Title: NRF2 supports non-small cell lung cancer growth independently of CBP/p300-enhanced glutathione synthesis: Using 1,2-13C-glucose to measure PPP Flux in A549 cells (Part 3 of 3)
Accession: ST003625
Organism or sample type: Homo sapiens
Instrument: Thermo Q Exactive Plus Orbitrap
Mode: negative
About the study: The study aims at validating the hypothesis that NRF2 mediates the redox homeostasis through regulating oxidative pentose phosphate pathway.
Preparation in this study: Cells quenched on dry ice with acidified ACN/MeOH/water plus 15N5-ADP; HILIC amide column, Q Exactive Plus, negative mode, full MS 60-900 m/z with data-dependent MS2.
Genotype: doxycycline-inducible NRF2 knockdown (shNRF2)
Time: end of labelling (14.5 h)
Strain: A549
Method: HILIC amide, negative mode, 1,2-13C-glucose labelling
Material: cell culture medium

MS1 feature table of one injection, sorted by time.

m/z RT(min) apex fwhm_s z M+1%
116.886 7.21 1.8e5 4 - -
116.923 7.23 1.7e5 6 - -
116.968 7.23 1.8e5 3 - -
155.063 7.23 1.3e5 3 - -
173.031 7.23 1.1e5 4 - -
123.901 7.24 4.8e5 6 - -
76.969 7.26 1.8e5 6 - -
155.946 7.26 2.6e5 116 - -
172.949 7.26 1.2e5 12 - -
134.046 7.26 1.3e6 2 - -
125.899 7.27 1.8e5 7 - -
211.931 7.27 1.2e5 24 - -
154.996 7.27 1.2e5 10 - -
134.046 7.29 1.3e6 2 - -
116.968 7.31 1.7e5 5 - -
155.063 7.31 1.3e5 5 - -
62.003 7.31 2.2e5 5 - -
173.031 7.31 1.1e5 5 - -
125.899 7.32 1.8e5 2 - -
282.545 7.32 1.2e5 7 - -
134.046 7.33 1.3e6 2 - -
99.924 7.33 2.1e5 4 - -
172.950 7.33 1.2e5 9 - -
172.965 7.33 1.6e5 22 - -
172.883 7.33 1.2e5 3 - -
377.731 7.33 1.1e5 8 - -
61.971 7.34 2.1e5 3 - -
116.886 7.34 2.0e5 2 - -
125.899 7.34 1.7e5 2 - -
134.046 7.35 1.3e6 2 - -
62.003 7.36 2.2e5 5 - -
116.968 7.36 1.7e5 2 - -
60.031 7.36 1.6e5 5 - -
155.063 7.36 1.4e5 5 - -
60.019 7.37 2.1e5 2 - -
137.026 7.37 1.3e5 11 - -
282.796 7.37 1.1e5 4 - -
76.969 7.38 1.5e5 3 - -
94.979 7.38 1.6e6 4 - -
125.899 7.38 2.0e5 4 - -
116.888 7.38 1.5e5 2 - -
60.001 7.38 1.2e5 2 - -
154.996 7.38 1.1e5 8 - -
96.968 7.38 7.5e5 27 - -
62.003 7.39 2.1e5 2 - -
116.968 7.39 1.7e5 3 - -
172.950 7.39 1.3e5 5 - -
116.923 7.40 1.8e5 19 - -
134.046 7.41 1.3e6 3 - -
116.886 7.42 1.9e5 2 - -
94.979 7.42 1.7e6 3 - -
125.899 7.42 2.0e5 3 - -
76.969 7.43 1.7e5 3 - -
116.968 7.44 1.8e5 3 - -
60.031 7.44 1.5e5 3 - -
155.063 7.44 1.4e5 3 - -
173.029 7.44 1.1e5 5 - -
99.924 7.44 2.0e5 5 - -
172.950 7.45 1.2e5 7 - -
68.013 7.46 1.2e5 3 - -
116.886 7.46 1.8e5 4 - -
99.924 7.47 2.2e5 2 - -
170.045 7.47 1.1e5 12 - -
76.969 7.48 1.8e5 1 - -
116.924 7.48 1.7e5 5 - -
125.899 7.48 2.0e5 2 - -
116.924 7.49 1.4e5 3 - -
123.901 7.50 4.9e5 4 - -
94.979 7.50 1.7e6 7 - -
134.046 7.50 1.3e6 6 - -
76.969 7.50 1.9e5 3 - -
137.026 7.50 1.2e5 2 - -
99.924 7.51 2.1e5 3 - -
116.968 7.51 1.9e5 3 - -
125.899 7.51 1.7e5 2 - -
60.031 7.51 1.6e5 3 - -
155.063 7.51 1.5e5 3 - -
173.031 7.51 1.1e5 5 - -
134.046 7.56 1.4e6 3 - -
116.968 7.56 1.8e5 5 - -
282.796 7.56 1.6e5 2 - -
155.063 7.56 1.4e5 3 - -
173.030 7.57 1.1e5 5 - -
125.899 7.57 2.0e5 5 - -
76.969 7.57 1.6e5 2 - -
134.046 7.59 1.4e6 3 - -
99.924 7.59 2.2e5 3 - -
94.979 7.60 1.7e6 4 1 4
142.019 7.60 2.6e5 8 - -
114.933 7.60 1.2e6 4 - -
60.019 7.60 2.4e5 3 - -
116.923 7.60 1.9e5 7 - -
172.949 7.60 1.4e5 22 - -
76.969 7.61 1.8e5 3 - -
61.019 7.61 1.6e5 4 - -
61.971 7.62 2.1e5 4 - -
116.886 7.62 1.9e5 4 - -
137.026 7.62 1.4e5 18 - -
60.001 7.62 1.5e5 4 - -
60.014 7.62 1.2e5 12 - -
125.899 7.63 1.7e5 2 - -
155.063 7.64 1.5e5 3 - -
173.031 7.64 1.1e5 3 - -
383.317 7.65 1.1e5 12 - -
125.899 7.65 1.7e5 3 - -
125.899 7.67 1.7e5 3 - -
99.924 7.67 2.2e5 3 - -
116.968 7.69 1.9e5 3 - -
155.063 7.69 1.5e5 3 - -
94.979 7.69 1.7e6 1 1 3
134.046 7.69 1.4e6 6 - -
60.031 7.69 1.6e5 3 - -
116.933 7.71 4.6e5 41 - -
60.001 7.71 1.5e5 2 - -
154.938 7.71 1.4e5 5 - -
172.883 7.71 1.2e5 2 - -
94.979 7.71 1.7e6 3 - -
76.969 7.72 1.7e5 3 - -
116.923 7.72 1.8e5 7 - -
114.934 7.72 1.2e6 6 - -
155.063 7.73 1.4e5 3 - -
125.899 7.73 2.0e5 3 - -
116.968 7.73 1.8e5 3 - -
60.031 7.73 1.5e5 3 - -
173.031 7.73 1.2e5 3 - -
134.046 7.74 1.3e6 1 - -
60.014 7.74 1.1e5 4 - -
60.019 7.75 2.2e5 2 - -
94.979 7.75 1.5e6 2 - -
134.046 7.76 1.4e6 2 - -
94.979 7.77 1.7e6 1 - -
123.901 7.78 5.7e5 26 - -
99.924 7.78 2.4e5 6 - -
116.968 7.78 1.8e5 2 - -
155.063 7.78 1.4e5 3 - -
173.031 7.78 1.1e5 3 - -
76.969 7.79 1.8e5 4 - -
134.046 7.79 1.3e6 3 - -
116.923 7.79 1.7e5 4 - -
76.969 7.80 2.0e5 3 - -
125.899 7.81 1.9e5 5 - -
282.545 7.82 1.0e5 2 - -
114.933 7.83 1.1e6 2 - -
116.923 7.83 1.6e5 5 - -
134.046 7.83 1.3e6 1 - -
60.031 7.83 1.6e5 3 - -
155.063 7.83 1.5e5 3 - -
173.031 7.83 1.1e5 3 - -
125.899 7.84 2.3e5 4 - -
94.979 7.85 1.7e6 6 1 3
134.046 7.85 1.3e6 2 - -
114.934 7.85 1.2e6 5 - -
99.925 7.85 2.1e5 4 - -
169.876 7.85 1.1e5 12 - -
116.886 7.86 1.9e5 2 - -
76.969 7.86 1.6e5 1 - -
142.019 7.87 2.8e5 11 - -
114.935 7.88 1.0e6 3 - -
155.063 7.88 1.5e5 5 - -
116.968 7.88 1.9e5 4 - -
137.026 7.88 1.1e5 2 - -
116.923 7.90 1.7e5 6 - -
154.940 7.90 1.3e5 2 - -
116.888 7.90 1.4e5 3 - -
125.899 7.91 1.9e5 5 - -
173.030 7.91 1.2e5 5 - -
154.996 7.91 1.3e5 8 - -
114.933 7.92 1.2e6 3 - -
116.886 7.93 1.8e5 2 - -
68.013 7.94 1.2e5 1 - -
94.979 7.95 1.7e6 5 - -
134.046 7.95 1.3e6 4 - -
116.968 7.95 1.8e5 3 - -
155.063 7.95 1.4e5 3 - -
